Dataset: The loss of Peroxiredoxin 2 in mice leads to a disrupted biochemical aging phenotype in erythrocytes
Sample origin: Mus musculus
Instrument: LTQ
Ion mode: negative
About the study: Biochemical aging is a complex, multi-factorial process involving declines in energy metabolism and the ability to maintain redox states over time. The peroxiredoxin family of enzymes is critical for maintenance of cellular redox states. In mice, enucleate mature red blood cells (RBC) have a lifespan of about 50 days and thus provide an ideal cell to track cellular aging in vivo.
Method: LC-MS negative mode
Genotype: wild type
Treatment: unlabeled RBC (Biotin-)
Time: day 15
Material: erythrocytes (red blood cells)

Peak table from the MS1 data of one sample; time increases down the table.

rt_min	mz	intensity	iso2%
4.87	390.9	1.4e3	-
4.87	411.5	1.4e3	-
4.88	330.6	6.6e3	-
4.88	350.6	2.8e3	-
4.88	479.5	1.9e3	-
4.88	442.3	1.9e3	-
4.88	471.6	1.7e3	-
4.88	635.6	1.6e3	-
4.88	324.2	1.5e3	-
4.88	556.4	1.3e3	-
4.88	228.3	6.3e3	-
4.88	516.3	3.3e3	-
4.88	332.4	2.2e3	-
4.88	387.1	2.1e3	-
4.88	831.9	2.0e3	-
4.88	302.2	1.7e3	-
4.88	594.5	1.5e3	-
4.88	498.4	1.3e3	-
4.89	144.3	8.4e3	-
4.89	400.9	5.5e3	-
4.89	416.8	3.2e3	-
4.89	395.4	2.4e3	-
4.89	544.3	2.1e3	-
4.89	381.5	1.7e3	-
4.89	480.4	1.7e3	-
4.89	415.7	1.7e3	-
4.89	500.8	1.6e3	-
4.89	404.7	1.6e3	-
4.90	447.4	1.5e3	-
4.90	419.3	1.4e3	-
4.90	538.5	1.4e3	-
4.90	456.2	3.1e3	-
4.90	445.6	2.6e3	-
4.90	602.9	2.4e3	-
4.90	335.7	2.0e3	-
4.90	355.8	1.9e3	-
4.90	568.4	1.9e3	-
4.90	490.5	1.9e3	-
4.90	369.2	1.7e3	-
4.90	492.4	1.7e3	-
4.90	388.3	1.7e3	-
4.90	564.6	1.6e3	-
4.90	520.8	1.6e3	-
4.90	461.3	1.6e3	-
4.90	823.3	1.5e3	-
4.91	303.1	7.2e3	-
4.91	343.2	6.6e3	-
4.91	373.3	6.1e3	-
4.91	314.4	5.8e3	-
4.91	351.1	4.8e3	-
4.91	357.3	4.5e3	-
4.91	399.2	3.9e3	-
4.91	687.7	3.8e3	-
4.91	487.1	3.2e3	-
4.91	287.0	3.1e3	-
4.91	762.6	3.1e3	-
4.91	458.7	2.8e3	-
4.91	655.8	2.6e3	-
4.91	518.7	2.3e3	-
4.91	221.1	2.3e3	-
4.91	518.1	2.2e3	-
4.91	694.2	2.2e3	-
4.91	290.2	2.2e3	-
4.91	666.2	2.0e3	-
4.91	623.5	1.8e3	-
4.91	619.8	1.7e3	-
4.91	559.9	1.7e3	-
4.91	794.4	1.7e3	-
4.91	593.4	1.5e3	-
4.91	867.1	1.4e3	-
4.91	616.6	1.3e3	-
4.91	494.1	1.3e3	-
4.92	418.5	1.0e4	-
4.92	356.7	9.2e3	-
4.92	248.9	8.9e3	-
4.92	328.6	5.9e3	-
4.92	234.1	5.5e3	-
4.92	834.1	5.0e3	-
4.92	396.6	4.8e3	-
4.92	330.0	4.7e3	-
4.92	403.7	4.6e3	-
4.92	686.3	4.2e3	-
4.92	221.7	3.9e3	-
4.92	300.5	3.8e3	-
4.92	454.6	3.6e3	-
4.92	476.8	3.4e3	-
4.92	374.1	3.3e3	-
4.92	442.7	3.3e3	-
4.92	575.2	3.2e3	-
4.92	484.5	3.1e3	-
4.92	274.3	2.8e3	-
4.92	670.7	2.5e3	-
4.92	453.1	2.2e3	-
4.92	685.3	2.1e3	-
4.92	493.4	1.6e3	-
4.92	561.1	1.5e3	-
4.92	276.0	1.5e3	-
4.92	774.4	1.4e3	-
4.92	709.1	1.3e3	-
4.92	235.2	1.4e4	-
4.92	251.9	1.2e4	-
4.92	832.2	8.1e3	-
4.92	286.4	5.3e3	-
4.92	370.7	4.8e3	-
4.92	305.3	4.4e3	-
4.92	264.3	3.6e3	-
4.92	606.3	3.6e3	-
4.92	260.0	3.2e3	-
4.92	374.8	3.1e3	-
4.92	246.3	3.0e3	-
4.92	495.0	2.5e3	-
4.92	720.6	2.3e3	-
4.92	701.1	2.3e3	-
4.92	811.4	1.9e3	-
4.92	437.9	1.8e3	-
4.92	407.0	1.6e3	-
4.92	562.2	1.4e3	-
4.93	265.1	5.3e3	-
4.93	364.9	5.0e3	-
4.93	308.8	3.7e3	-
4.93	393.2	3.6e3	-
4.93	509.2	3.6e3	-
4.93	342.5	2.8e3	-
4.93	498.7	2.7e3	-
4.93	803.5	2.4e3	-
4.93	435.0	2.4e3	-
4.93	425.2	2.2e3	-
4.93	389.9	2.2e3	-
4.93	338.0	2.0e3	-
4.93	614.8	1.9e3	-
4.93	854.6	1.9e3	-
4.93	412.7	1.8e3	-
4.93	523.3	1.8e3	-
4.94	480.3	7.5e3	-
4.94	266.4	4.7e3	-
4.94	216.1	3.6e3	-
4.94	272.9	2.7e3	-
4.94	349.3	2.5e3	-
4.94	324.6	2.0e3	-
4.94	460.3	1.9e3	-
4.94	370.4	1.8e3	-
4.94	520.5	1.6e3	-
4.94	548.6	1.4e3	-
4.94	350.1	1.4e3	-
4.95	383.1	3.0e3	-
4.95	556.1	2.2e3	-
4.95	413.3	2.0e3	-
4.95	358.6	2.0e3	-
4.95	573.3	1.6e3	-
4.95	604.1	1.5e3	-
4.95	334.3	4.6e3	-
4.95	441.7	2.9e3	-
4.95	408.5	2.5e3	-
4.95	478.3	2.3e3	-
4.95	387.9	2.0e3	-
4.95	477.2	1.7e3	-
4.95	446.2	1.6e3	-
4.95	505.7	1.3e3	-
4.96	311.2	1.2e4	-
4.96	360.2	9.2e3	-
4.96	312.3	4.5e3	-
4.96	233.2	3.1e3	-
4.96	454.0	1.8e3	-
4.96	336.9	1.7e3	-
4.96	467.4	1.7e3	-
4.96	524.7	1.7e3	-
4.96	384.5	1.6e3	-
4.96	666.2	1.6e3	-
4.96	441.1	1.5e3	-
4.97	347.3	2.4e3	-
4.97	407.4	2.3e3	-
4.97	386.7	1.9e3	-
4.97	491.2	1.9e3	-
4.97	444.4	1.7e3	-
4.97	478.9	1.5e3	-
4.97	204.3	2.8e3	-
4.97	276.4	2.7e3	-
4.97	406.5	2.5e3	-
4.97	415.3	2.4e3	-
4.97	442.2	2.0e3	-
4.97	435.8	1.5e3	-
4.97	355.3	1.5e3	-
4.97	516.6	1.3e3	-
4.98	399.1	7.2e3	-
4.98	330.4	5.2e3	-
4.98	397.5	1.9e3	-
4.98	291.1	1.8e3	-
4.98	815.1	1.7e3	-
4.98	431.1	1.7e3	-
4.98	500.5	1.5e3	-
4.98	395.6	1.5e3	-
4.98	835.4	1.5e3	-
4.99	433.4	2.2e3	-
4.99	352.4	1.9e3	-
5.00	302.2	3.4e3	-
5.00	321.3	2.2e3	-
5.00	262.2	2.1e3	-
5.00	419.8	1.4e3	-
5.00	449.2	6.6e3	-
5.00	373.1	3.9e3	-
